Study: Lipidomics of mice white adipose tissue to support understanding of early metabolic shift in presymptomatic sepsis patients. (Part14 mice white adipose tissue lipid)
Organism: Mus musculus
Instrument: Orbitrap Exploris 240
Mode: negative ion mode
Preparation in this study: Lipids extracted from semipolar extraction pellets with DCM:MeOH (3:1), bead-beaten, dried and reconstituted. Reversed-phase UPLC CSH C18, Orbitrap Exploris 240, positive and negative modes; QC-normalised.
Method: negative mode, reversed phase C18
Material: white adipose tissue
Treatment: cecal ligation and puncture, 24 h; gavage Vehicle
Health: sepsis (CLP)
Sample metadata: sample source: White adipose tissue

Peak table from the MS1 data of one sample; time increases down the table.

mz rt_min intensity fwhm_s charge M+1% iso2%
341.049 3.45 2.3e5 21 - - -
734.020 3.46 6.2e5 5 1 66 -
754.075 3.46 5.2e5 3 1 69 -
297.047 3.46 2.3e5 4 - - -
773.972 3.46 1.8e5 3 - - -
1276.185 3.47 9.2e5 3 1 88 91
203.087 3.47 5.0e5 5 - - -
759.004 3.47 4.6e5 3 1 69 66
814.013 3.47 2.6e5 3 1 54 64
824.042 3.47 2.5e5 3 1 67 34
699.107 3.47 2.2e5 3 1 38 75
806.037 3.47 2.0e5 3 - - -
770.106 3.47 2.0e5 4 - - -
639.127 3.47 1.9e5 3 1 40 -
670.116 3.47 1.8e5 3 - - -
203.074 3.47 1.6e5 5 - - -
956.260 3.47 1.4e5 5 - - -
957.262 3.47 1.4e5 5 - - -
762.075 3.47 1.3e5 5 - - -
795.089 3.47 1.3e5 3 1 58 -
567.088 3.48 9.8e5 4 1 51 35
593.122 3.48 3.9e5 3 1 61 29
769.032 3.48 3.3e5 4 1 73 65
701.025 3.48 2.3e5 3 1 48 42
589.070 3.48 2.1e5 3 1 56 -
683.135 3.48 1.9e5 3 1 50 44
771.109 3.48 1.8e5 4 1 73 -
796.009 3.48 1.8e5 4 1 76 84
774.972 3.48 1.5e5 3 - - -
700.022 3.48 1.4e5 3 - - -
958.259 3.48 1.4e5 5 - - -
729.993 3.49 1.4e5 5 1 47 -
970.276 3.52 1.8e5 3 1 78 -
785.092 3.54 8.2e5 3 1 67 56
770.016 3.54 5.4e5 3 1 62 48
430.090 3.54 4.2e5 4 1 20 79
717.105 3.54 3.0e5 3 1 60 45
734.096 3.54 1.9e5 3 1 58 44
221.889 3.54 1.9e5 14 - - -
759.987 3.55 9.4e5 3 1 56 72
707.076 3.55 6.3e5 3 1 61 81
741.063 3.55 5.6e5 4 1 63 47
797.962 3.55 3.2e5 4 1 59 48
795.964 3.55 2.7e5 4 1 77 -
205.840 3.58 5.0e5 28 - - -
207.837 3.58 5.0e5 27 - - -
714.055 3.58 1.4e5 3 1 53 68
681.078 3.59 7.4e5 4 1 53 39
700.002 3.59 6.0e5 4 1 60 74
689.974 3.59 5.7e5 4 1 54 95
710.031 3.59 1.7e5 4 1 58 43
744.047 3.59 1.7e5 4 - - -
621.111 3.64 4.3e5 4 1 54 30
640.036 3.64 3.6e5 4 1 52 63
630.007 3.64 3.4e5 4 1 41 80
456.106 3.64 3.1e5 4 1 24 104
650.064 3.64 1.3e5 4 - - -
261.892 3.70 1.9e5 15 - - -
263.889 3.70 1.4e5 15 - - -
746.047 3.73 1.8e5 2 - - -
538.411 3.74 7.7e5 4 1 39 -
816.071 3.74 4.1e5 8 - - -
868.049 3.75 6.8e5 7 1 66 94
845.014 3.75 4.8e5 8 - - -
878.077 3.75 4.3e5 6 - - -
807.044 3.75 2.8e5 9 - - -
867.128 3.75 2.6e5 6 - - -
834.042 3.75 2.5e5 8 - - -
888.051 3.75 2.5e5 8 - - -
841.071 3.75 2.0e5 8 1 65 -
911.096 3.75 1.8e5 7 - - -
864.071 3.75 1.5e5 7 - - -
844.148 3.75 1.4e5 8 - - -
225.025 3.76 6.1e5 4 - - -
203.074 3.76 4.1e5 5 - - -
841.173 3.76 3.8e5 4 1 57 -
849.123 3.76 3.8e5 5 1 62 -
773.068 3.76 3.2e5 5 - - -
763.156 3.76 2.7e5 5 1 72 77
886.053 3.76 2.6e5 8 - - -
771.146 3.76 2.4e5 6 - - -
1418.267 3.76 2.2e5 5 1 111 -
773.185 3.76 1.9e5 4 - - -
815.152 3.76 1.7e5 6 - - -
854.047 3.76 1.7e5 8 - - -
862.074 3.76 1.5e5 7 - - -
845.149 3.76 1.4e5 6 - - -
203.087 3.77 8.9e5 5 - - -
746.167 3.77 7.8e5 5 - - -
747.168 3.77 7.1e5 5 1 62 25
865.501 3.77 6.7e5 4 1 49 -
709.170 3.77 5.2e5 4 1 52 35
754.177 3.77 4.6e5 4 - - -
783.096 3.77 4.3e5 4 1 67 41
507.121 3.77 3.5e5 4 - - -
896.081 3.77 3.1e5 5 1 76 59
880.076 3.77 2.9e5 5 1 51 -
773.143 3.77 2.4e5 6 - - -
433.102 3.77 2.1e5 4 - - -
774.142 3.77 1.9e5 4 - - -
817.152 3.77 1.9e5 6 - - -
431.104 3.77 1.9e5 4 - - -
201.071 3.77 1.7e5 5 - - -
227.495 3.77 1.7e5 3 - - -
816.154 3.77 1.7e5 6 - - -
855.050 3.77 1.6e5 6 - - -
852.046 3.77 1.6e5 9 - - -
447.064 3.78 5.5e5 5 1 38 -
831.043 3.78 4.6e5 8 - - -
357.014 3.78 3.3e5 5 - - -
817.071 3.78 3.3e5 6 - - -
813.102 3.78 2.7e5 5 1 74 -
445.084 3.78 2.4e5 4 - - -
797.165 3.78 2.3e5 6 - - -
775.067 3.78 2.2e5 4 - - -
461.116 3.78 1.7e5 6 - - -
879.078 3.79 2.9e5 6 - - -
826.100 3.79 2.7e5 6 - - -
790.174 3.79 1.3e5 5 - - -
814.030 3.80 8.8e5 8 1 38 17
806.042 3.80 4.8e5 8 - - -
833.041 3.80 4.8e5 8 - - -
647.129 3.80 3.1e5 5 - - -
645.130 3.80 3.0e5 5 - - -
843.147 3.80 2.2e5 6 - - -
872.045 3.80 2.0e5 7 - - -
848.008 3.81 7.3e5 8 1 46 29
844.014 3.81 6.9e5 9 - - -
1180.337 3.81 4.6e5 3 1 90 96
669.120 3.81 3.5e5 3 - - -
832.044 3.81 3.3e5 8 - - -
670.120 3.81 3.0e5 3 1 64 -
483.348 3.81 2.9e5 3 1 35 -
646.130 3.81 2.6e5 5 - - -
868.130 3.81 2.0e5 8 1 81 -
479.224 3.81 1.9e5 5 - - -
1346.243 3.81 1.9e5 5 1 98 -
754.076 3.82 9.3e5 3 1 50 37
725.121 3.82 8.1e5 4 1 63 36
734.018 3.82 6.3e5 3 1 65 96
591.118 3.82 2.5e5 5 - - -
835.045 3.82 1.8e5 8 - - -
593.117 3.82 1.6e5 5 1 55 -
352.854 3.82 1.4e5 9 - - -
588.170 3.83 9.0e5 5 1 39 16
572.107 3.83 3.9e5 5 - - -
738.014 3.83 2.5e5 3 - - -
576.145 3.83 1.4e5 5 - - -
601.147 3.83 1.3e5 5 - - -
341.049 3.87 2.1e5 12 - - -
595.101 3.90 8.9e5 5 1 58 37
784.068 3.90 8.1e5 4 1 68 49
774.039 3.90 7.4e5 4 1 68 78
755.115 3.90 4.9e5 4 1 65 48
723.123 3.90 1.5e5 3 1 55 -
303.939 3.90 1.3e5 11 - - -
721.128 3.91 1.7e5 3 - - -
804.014 3.93 1.5e5 5 - - -
207.837 3.94 5.1e5 12 - - -
502.137 3.94 2.1e5 12 - - -
210.950 3.95 4.1e5 14 - - -
256.955 3.95 3.6e5 14 - - -
263.889 3.95 1.5e5 10 - - -
504.135 3.95 1.3e5 12 1 30 -
205.840 3.97 4.8e5 12 - - -
299.002 3.97 1.8e5 13 - - -
850.018 3.97 1.6e5 4 1 63 61
229.874 3.97 1.5e5 56 - - -
715.125 3.98 7.0e5 7 1 67 48
831.094 3.98 2.2e5 5 1 61 44
783.114 3.98 2.1e5 5 1 60 42
261.892 3.98 1.9e5 12 - - -
839.990 3.98 1.7e5 3 1 70 108
493.242 3.99 2.2e5 14 - - -
593.159 4.00 3.2e5 4 1 28 58
574.147 4.01 8.8e5 3 1 33 10
944.494 4.01 6.8e5 4 1 63 77
571.286 4.01 5.1e5 3 1 29 -
954.522 4.01 4.6e5 3 1 66 46
584.176 4.01 3.8e5 5 1 44 -
600.239 4.01 2.5e5 4 1 28 -
578.186 4.01 2.2e5 5 - - -
603.187 4.01 1.9e5 5 1 39 37
568.158 4.01 1.7e5 4 1 30 -
604.262 4.01 1.6e5 5 1 47 35
594.234 4.02 1.8e5 5 1 41 61
489.829 4.02 1.3e5 57 - - -
784.068 4.03 1.7e5 7 - - -
365.884 4.03 1.5e5 58 - - -
822.445 4.03 1.4e5 3 - - -
818.447 4.04 9.6e5 3 1 53 71
383.189 4.04 7.9e5 5 - - -
671.099 4.04 7.4e5 4 1 59 47
235.926 4.04 5.1e5 27 - - -
412.192 4.04 5.1e5 6 1 25 -
384.196 4.04 4.0e5 5 - - -
203.087 4.04 2.9e5 6 - - -
828.476 4.04 2.4e5 3 1 47 59
428.187 4.04 2.1e5 4 1 38 -
387.097 4.04 2.0e5 10 - - -
